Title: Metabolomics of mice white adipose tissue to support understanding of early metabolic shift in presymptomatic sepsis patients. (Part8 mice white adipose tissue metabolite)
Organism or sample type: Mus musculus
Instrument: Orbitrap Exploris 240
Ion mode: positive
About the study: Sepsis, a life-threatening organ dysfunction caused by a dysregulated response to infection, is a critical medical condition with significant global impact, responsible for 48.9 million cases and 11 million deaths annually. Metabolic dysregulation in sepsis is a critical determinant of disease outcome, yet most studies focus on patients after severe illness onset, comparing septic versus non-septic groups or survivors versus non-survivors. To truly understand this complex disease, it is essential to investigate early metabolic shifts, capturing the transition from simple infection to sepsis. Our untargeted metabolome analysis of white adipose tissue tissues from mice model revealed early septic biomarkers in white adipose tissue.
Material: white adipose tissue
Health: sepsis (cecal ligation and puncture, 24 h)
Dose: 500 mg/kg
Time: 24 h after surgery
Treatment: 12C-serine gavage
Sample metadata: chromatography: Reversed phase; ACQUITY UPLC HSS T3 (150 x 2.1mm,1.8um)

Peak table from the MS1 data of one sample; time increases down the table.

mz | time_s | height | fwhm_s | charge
351.243 | 362 | 5.3e5 | 3 | 3
526.863 | 362 | 2.3e5 | 4 | -
157.086 | 362 | 8.8e4 | 3 | -
142.159 | 363 | 1.0e5 | 3 | -
263.684 | 363 | 7.8e4 | 5 | -
313.186 | 364 | 4.0e5 | 4 | 1
292.201 | 364 | 2.4e5 | 4 | -
330.212 | 364 | 1.6e5 | 4 | -
208.133 | 364 | 1.4e5 | 7 | -
843.289 | 364 | 6.3e4 | 4 | -
347.145 | 364 | 1.5e5 | 3 | -
168.138 | 364 | 6.0e4 | 11 | -
434.780 | 365 | 1.8e5 | 3 | 2
171.115 | 365 | 8.9e4 | 3 | -
204.123 | 366 | 6.2e4 | 6 | -
328.160 | 366 | 1.8e5 | 4 | -
404.706 | 366 | 1.1e5 | 3 | -
135.102 | 367 | 3.9e5 | 8 | -
388.254 | 367 | 3.0e5 | 3 | -
152.128 | 367 | 7.9e4 | 8 | -
231.170 | 367 | 6.3e4 | 3 | -
222.149 | 368 | 4.1e5 | 3 | 1
113.096 | 368 | 3.7e5 | 5 | 1
158.118 | 368 | 2.9e5 | 6 | 1
117.091 | 368 | 2.7e5 | 8 | -
157.083 | 368 | 2.5e5 | 7 | -
203.139 | 368 | 2.1e5 | 5 | -
177.112 | 368 | 1.7e5 | 3 | -
95.086 | 368 | 1.6e5 | 7 | -
203.091 | 368 | 1.2e5 | 3 | -
241.095 | 368 | 7.7e4 | 5 | -
276.181 | 368 | 7.3e4 | 3 | -
219.123 | 368 | 6.1e4 | 8 | -
313.186 | 368 | 3.5e5 | 3 | -
445.636 | 368 | 2.0e5 | 7 | 1
446.305 | 368 | 8.4e4 | 7 | 3
83.049 | 368 | 6.8e4 | 5 | -
125.107 | 368 | 6.8e4 | 6 | -
146.118 | 369 | 1.5e5 | 14 | -
334.479 | 369 | 7.1e4 | 7 | -
